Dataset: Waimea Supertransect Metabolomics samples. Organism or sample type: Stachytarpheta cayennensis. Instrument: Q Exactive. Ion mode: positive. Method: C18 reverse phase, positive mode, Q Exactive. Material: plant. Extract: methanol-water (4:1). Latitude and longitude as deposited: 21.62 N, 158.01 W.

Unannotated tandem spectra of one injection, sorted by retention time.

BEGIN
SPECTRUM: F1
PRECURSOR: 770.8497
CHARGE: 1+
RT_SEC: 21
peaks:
90.9771 : 423
158.9640 : 606
226.9513 : 999
294.9386 : 32
362.9257 : 135
430.9134 : 59
END

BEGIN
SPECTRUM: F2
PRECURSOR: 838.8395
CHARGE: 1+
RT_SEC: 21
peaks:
90.9771 : 428
158.9641 : 553
226.9512 : 999
294.9391 : 38
362.9272 : 162
430.9146 : 110
END

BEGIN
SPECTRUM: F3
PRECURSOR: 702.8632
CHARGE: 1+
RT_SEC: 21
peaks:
90.9772 : 499
158.9641 : 610
226.9514 : 999
362.9262 : 123
430.9125 : 30
END

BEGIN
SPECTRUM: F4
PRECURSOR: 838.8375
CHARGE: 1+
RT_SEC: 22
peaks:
90.9771 : 435
158.9640 : 576
226.9513 : 999
294.9397 : 37
362.9263 : 175
430.9123 : 107
END

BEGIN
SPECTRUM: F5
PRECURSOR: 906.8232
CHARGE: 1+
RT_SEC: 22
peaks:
90.9772 : 366
158.9639 : 643
189.9357 : 31
205.0386 : 34
206.8973 : 34
226.9514 : 999
294.9406 : 48
298.8916 : 34
309.9872 : 37
362.9265 : 157
430.9128 : 109
463.1541 : 31
END

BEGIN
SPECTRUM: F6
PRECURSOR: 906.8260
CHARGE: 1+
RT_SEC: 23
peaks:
90.9771 : 356
158.9639 : 560
226.9512 : 999
362.9243 : 123
430.9123 : 122
END

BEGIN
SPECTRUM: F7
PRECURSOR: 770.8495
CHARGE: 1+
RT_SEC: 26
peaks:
90.9771 : 467
158.9640 : 613
226.9512 : 999
294.9396 : 31
362.9258 : 171
430.9138 : 72
END

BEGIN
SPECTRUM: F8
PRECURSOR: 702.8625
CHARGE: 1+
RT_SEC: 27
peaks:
90.9771 : 443
158.9639 : 566
226.9513 : 999
362.9261 : 146
430.9133 : 35
END

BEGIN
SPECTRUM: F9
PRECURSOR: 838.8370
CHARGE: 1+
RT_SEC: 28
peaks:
90.9771 : 383
158.9639 : 575
226.9512 : 999
294.9389 : 40
362.9258 : 193
430.9130 : 109
END

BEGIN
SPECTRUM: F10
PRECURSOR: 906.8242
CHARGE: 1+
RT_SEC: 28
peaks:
90.9771 : 423
158.9639 : 604
226.9512 : 999
294.9390 : 31
362.9252 : 161
430.9130 : 135
END

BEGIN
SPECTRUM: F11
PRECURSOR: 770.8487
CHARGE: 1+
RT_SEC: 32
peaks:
90.9771 : 435
158.9639 : 605
226.9512 : 999
294.9394 : 31
362.9258 : 146
430.9120 : 67
END

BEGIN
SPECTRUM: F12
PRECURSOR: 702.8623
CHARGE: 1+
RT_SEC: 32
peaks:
90.9771 : 485
158.9639 : 618
226.9512 : 999
294.9380 : 38
362.9257 : 148
END

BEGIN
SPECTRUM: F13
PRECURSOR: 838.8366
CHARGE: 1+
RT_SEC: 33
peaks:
90.9771 : 403
158.9640 : 606
226.9513 : 999
294.9394 : 34
362.9257 : 175
430.9132 : 99
END

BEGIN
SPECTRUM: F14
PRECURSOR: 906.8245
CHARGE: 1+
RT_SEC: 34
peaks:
90.9771 : 361
158.9639 : 578
226.9511 : 999
294.9401 : 39
309.9649 : 35
362.9258 : 180
430.9140 : 93
END

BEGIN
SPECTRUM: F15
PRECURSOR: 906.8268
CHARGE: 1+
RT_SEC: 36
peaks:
90.9771 : 461
158.9640 : 570
226.9513 : 999
244.1762 : 31
294.9377 : 40
312.0603 : 32
362.9261 : 150
430.9131 : 99
463.0035 : 33
END

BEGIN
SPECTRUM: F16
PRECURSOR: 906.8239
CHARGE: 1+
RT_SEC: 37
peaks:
90.9770 : 396
158.9636 : 482
162.9198 : 35
185.1248 : 41
206.7749 : 41
226.9512 : 999
226.9730 : 62
240.9249 : 34
256.0923 : 33
294.9382 : 51
362.9242 : 191
430.9128 : 99
467.7246 : 33
613.6794 : 36
886.7289 : 38
892.5211 : 36
END

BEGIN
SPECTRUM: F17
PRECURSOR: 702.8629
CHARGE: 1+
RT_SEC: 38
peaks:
90.9771 : 523
158.9640 : 627
226.9513 : 999
294.9391 : 41
362.9277 : 133
END

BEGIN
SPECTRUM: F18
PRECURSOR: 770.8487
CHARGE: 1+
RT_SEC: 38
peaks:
90.9771 : 478
104.1074 : 61
153.1042 : 30
158.9641 : 540
226.9515 : 999
294.9379 : 46
362.9267 : 160
END

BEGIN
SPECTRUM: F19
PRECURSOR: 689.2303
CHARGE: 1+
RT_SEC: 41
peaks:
91.9749 : 64
112.8963 : 105
120.9200 : 52
122.9249 : 213
216.9271 : 89
265.1073 : 72
294.9516 : 73
327.1567 : 83
387.1799 : 186
391.1212 : 99
450.1339 : 76
451.0873 : 90
451.1436 : 999
479.1073 : 70
527.1595 : 75
625.1743 : 429
657.2002 : 190
END

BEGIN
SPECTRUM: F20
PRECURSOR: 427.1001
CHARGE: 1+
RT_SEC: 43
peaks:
122.9247 : 99
219.0262 : 127
247.0364 : 999
427.0998 : 257
END

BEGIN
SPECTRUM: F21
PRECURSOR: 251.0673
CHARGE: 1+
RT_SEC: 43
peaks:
77.9300 : 26
85.0277 : 24
94.9302 : 23
105.9848 : 31
131.0005 : 168
134.0324 : 84
145.0168 : 118
149.0116 : 68
157.0168 : 43
163.0265 : 40
191.0230 : 113
219.0636 : 56
251.0671 : 999
END

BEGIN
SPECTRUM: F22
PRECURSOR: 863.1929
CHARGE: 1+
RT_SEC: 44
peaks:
245.0208 : 999
407.0888 : 202
451.0791 : 135
END

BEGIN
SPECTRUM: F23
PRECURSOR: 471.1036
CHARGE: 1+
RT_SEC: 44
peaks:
149.0599 : 40
177.0548 : 79
191.0698 : 80
199.0365 : 391
203.0679 : 77
213.0522 : 89
231.0627 : 999
245.0218 : 44
245.0772 : 62
247.0364 : 252
249.0724 : 39
263.0305 : 30
263.0527 : 402
263.0888 : 184
409.1060 : 37
421.0691 : 53
427.1021 : 55
439.0844 : 34
453.0925 : 137
471.1035 : 457
END

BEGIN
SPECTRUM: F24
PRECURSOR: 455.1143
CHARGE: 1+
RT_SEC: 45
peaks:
149.0597 : 39
177.0548 : 65
191.0704 : 134
198.0289 : 22
199.0364 : 103
202.0607 : 33
203.0679 : 34
215.0314 : 24
218.0350 : 80
229.0480 : 63
231.0272 : 104
231.0626 : 235
247.0000 : 54
247.0573 : 89
247.1298 : 91
361.1032 : 50
365.1362 : 35
373.0672 : 24
377.0995 : 26
393.1321 : 83
405.0936 : 50
405.1513 : 48
409.1251 : 23
411.1328 : 42
423.1000 : 42
427.1153 : 163
437.1208 : 147
455.1184 : 999
END

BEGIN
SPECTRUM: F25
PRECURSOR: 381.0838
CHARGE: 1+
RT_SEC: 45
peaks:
110.9404 : 7
131.0860 : 9
191.0863 : 12
219.0806 : 33
231.0623 : 31
247.0756 : 38
275.0697 : 109
277.0854 : 20
303.0645 : 219
307.0969 : 33
321.0771 : 17
331.0598 : 88
335.0912 : 39
349.1049 : 10
363.0855 : 162
381.0894 : 999
END

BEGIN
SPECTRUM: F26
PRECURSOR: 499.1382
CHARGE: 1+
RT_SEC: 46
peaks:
87.0913 : 65
245.0210 : 42
261.0521 : 999
407.0870 : 41
435.0829 : 73
439.1154 : 121
455.1312 : 41
467.1103 : 505
499.1354 : 360
END

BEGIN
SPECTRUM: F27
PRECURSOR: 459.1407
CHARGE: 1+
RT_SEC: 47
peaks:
135.1166 : 33
247.0365 : 422
251.0676 : 999
251.0886 : 55
459.1413 : 424
END

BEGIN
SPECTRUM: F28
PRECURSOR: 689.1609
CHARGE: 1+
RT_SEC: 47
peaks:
86.0969 : 18
91.9493 : 17
207.0655 : 8
245.0209 : 158
245.1868 : 9
246.0285 : 82
275.0301 : 10
276.0391 : 206
318.7895 : 9
451.0790 : 135
451.1430 : 19
452.0866 : 125
464.3187 : 8
468.0884 : 8
482.1001 : 41
483.1042 : 31
527.1584 : 39
533.6149 : 9
601.1839 : 13
613.1463 : 12
645.1713 : 60
657.1351 : 125
689.1618 : 999
END

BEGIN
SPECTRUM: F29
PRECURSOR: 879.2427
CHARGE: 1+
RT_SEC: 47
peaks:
229.0470 : 999
379.1512 : 47
391.1148 : 239
423.1407 : 83
435.1052 : 244
467.1311 : 885
END

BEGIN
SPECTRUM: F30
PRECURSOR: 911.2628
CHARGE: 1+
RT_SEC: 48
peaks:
245.0208 : 142
261.0510 : 168
379.1523 : 54
391.1148 : 53
423.1400 : 110
435.1055 : 138
467.1309 : 999
483.1064 : 39
499.1353 : 110
END

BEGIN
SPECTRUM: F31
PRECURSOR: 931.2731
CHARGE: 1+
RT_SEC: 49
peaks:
91.9490 : 61
96.1215 : 37
104.1073 : 91
203.0925 : 38
231.0632 : 133
245.0786 : 103
247.0366 : 999
279.0631 : 190
379.1053 : 43
451.1409 : 51
467.1097 : 49
483.1046 : 743
483.1688 : 73
485.1105 : 86
486.1143 : 89
487.1309 : 165
649.4246 : 39
811.2053 : 43
END

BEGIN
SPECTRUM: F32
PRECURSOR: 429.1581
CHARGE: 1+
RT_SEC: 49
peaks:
131.0491 : 44
159.0439 : 362
161.0596 : 66
175.0388 : 62
189.0545 : 298
190.0623 : 263
191.0701 : 999
193.0857 : 51
207.0648 : 36
221.0805 : 278
277.0854 : 31
305.0806 : 34
319.0953 : 31
337.1062 : 40
347.0911 : 63
365.1014 : 194
379.1173 : 31
397.1277 : 221
END

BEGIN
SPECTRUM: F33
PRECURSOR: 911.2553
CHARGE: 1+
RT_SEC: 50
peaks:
245.0211 : 443
261.0519 : 684
379.1514 : 38
391.1140 : 35
407.0879 : 94
423.1398 : 69
435.0990 : 81
439.1143 : 60
451.0786 : 61
467.1157 : 999
483.1045 : 46
499.1357 : 351
END

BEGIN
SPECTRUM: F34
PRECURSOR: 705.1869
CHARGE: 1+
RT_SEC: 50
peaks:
91.9479 : 96
104.1071 : 71
191.0704 : 83
193.8736 : 58
232.9224 : 60
451.0777 : 188
543.1302 : 576
705.1855 : 999
END

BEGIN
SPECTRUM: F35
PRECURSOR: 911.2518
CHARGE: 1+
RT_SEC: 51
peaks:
88.9474 : 36
91.9483 : 38
131.0526 : 33
232.9225 : 75
245.0222 : 113
261.0538 : 132
391.1152 : 84
423.1429 : 71
435.1061 : 160
467.1305 : 999
499.1379 : 79
666.6680 : 44
END

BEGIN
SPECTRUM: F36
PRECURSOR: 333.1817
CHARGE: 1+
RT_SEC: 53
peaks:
94.9300 : 503
104.8845 : 69
156.0795 : 53
157.0362 : 60
206.8863 : 200
218.1400 : 66
248.8963 : 999
END

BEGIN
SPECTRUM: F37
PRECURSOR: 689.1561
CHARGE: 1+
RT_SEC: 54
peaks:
91.9485 : 27
148.9742 : 26
245.0193 : 113
246.0282 : 107
276.0399 : 183
300.9195 : 28
365.1041 : 44
451.0761 : 82
451.1393 : 252
452.0848 : 146
482.0932 : 36
483.1022 : 40
527.1578 : 367
625.1635 : 73
645.1646 : 75
657.1311 : 94
689.1562 : 999
END

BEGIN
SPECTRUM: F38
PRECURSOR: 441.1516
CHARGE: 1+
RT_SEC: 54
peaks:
174.9389 : 29
210.9409 : 28
216.9495 : 106
232.9235 : 34
441.1527 : 999
END

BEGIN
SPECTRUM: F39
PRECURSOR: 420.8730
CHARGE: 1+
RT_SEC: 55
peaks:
94.9300 : 158
206.8857 : 134
248.8962 : 999
END

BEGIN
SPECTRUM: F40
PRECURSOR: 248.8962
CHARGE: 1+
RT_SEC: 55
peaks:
94.9300 : 999
150.9193 : 49
206.8857 : 237
248.8961 : 222
END

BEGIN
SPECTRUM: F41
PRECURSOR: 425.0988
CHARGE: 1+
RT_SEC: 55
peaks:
93.0709 : 131
94.9304 : 133
96.9280 : 258
120.1218 : 139
165.0904 : 238
203.0529 : 470
208.8847 : 187
213.9045 : 138
245.1144 : 500
250.8949 : 999
252.8933 : 813
391.7155 : 147
425.1042 : 533
END

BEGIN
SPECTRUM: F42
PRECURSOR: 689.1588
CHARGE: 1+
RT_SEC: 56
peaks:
245.0213 : 125
246.0291 : 71
276.0382 : 204
365.1063 : 59
451.0799 : 116
451.1440 : 228
452.0855 : 80
527.1585 : 427
625.1734 : 55
645.1669 : 48
657.1331 : 102
689.1562 : 999
END

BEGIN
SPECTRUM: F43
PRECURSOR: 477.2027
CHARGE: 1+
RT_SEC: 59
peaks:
91.9484 : 112
94.9299 : 116
106.9709 : 60
147.0441 : 58
175.0392 : 195
176.0430 : 68
189.1053 : 61
193.0492 : 167
194.0535 : 107
207.0646 : 397
208.0681 : 289
229.0480 : 184
230.0507 : 91
232.9214 : 74
248.8967 : 100
445.2943 : 114
477.2031 : 999
END

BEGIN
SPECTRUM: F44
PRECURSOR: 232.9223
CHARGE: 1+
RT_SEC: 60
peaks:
78.9562 : 234
94.9300 : 999
120.9454 : 32
190.9118 : 459
232.9222 : 273
END

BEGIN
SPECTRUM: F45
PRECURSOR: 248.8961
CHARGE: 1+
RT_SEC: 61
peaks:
94.9301 : 999
150.9194 : 51
206.8858 : 241
248.8961 : 214
END

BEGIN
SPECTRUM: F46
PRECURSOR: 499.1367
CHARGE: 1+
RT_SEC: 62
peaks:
245.0212 : 61
261.0521 : 999
407.0891 : 30
435.0836 : 79
439.1146 : 113
467.1101 : 542
499.1389 : 160
END

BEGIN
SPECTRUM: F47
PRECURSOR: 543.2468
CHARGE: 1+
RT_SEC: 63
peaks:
87.0929 : 140
91.9486 : 200
94.9302 : 196
158.9647 : 200
200.9748 : 530
216.9491 : 177
267.1009 : 209
275.1631 : 156
355.1794 : 163
444.8454 : 162
543.2484 : 999
END

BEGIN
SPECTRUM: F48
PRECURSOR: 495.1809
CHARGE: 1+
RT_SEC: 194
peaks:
75.9592 : 50
104.9925 : 123
138.9345 : 48
255.0972 : 258
271.1282 : 209
273.1071 : 225
297.1062 : 72
315.1146 : 105
333.1288 : 267
383.4474 : 64
435.1595 : 211
495.1808 : 999
END

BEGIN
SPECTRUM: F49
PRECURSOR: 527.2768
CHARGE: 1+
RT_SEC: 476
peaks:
196.2149 : 31
205.0470 : 67
259.1662 : 229
269.1166 : 123
295.3597 : 29
423.2134 : 50
527.2760 : 999
END

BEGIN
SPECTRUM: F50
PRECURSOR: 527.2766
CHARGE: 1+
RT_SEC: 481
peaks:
91.0547 : 9
115.0544 : 12
153.0544 : 12
205.0472 : 69
259.1665 : 233
269.1169 : 127
269.1447 : 8
291.0989 : 23
423.2122 : 46
527.2764 : 999
END

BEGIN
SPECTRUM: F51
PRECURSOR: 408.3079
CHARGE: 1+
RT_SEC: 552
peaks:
81.0190 : 917
94.0268 : 325
108.0422 : 134
122.0579 : 99
136.0734 : 119
150.0893 : 168
164.1043 : 192
178.1193 : 215
192.1365 : 152
206.1516 : 170
220.1672 : 47
221.1746 : 240
236.1629 : 81
248.1606 : 82
250.1774 : 999
266.1723 : 170
361.8158 : 41
END
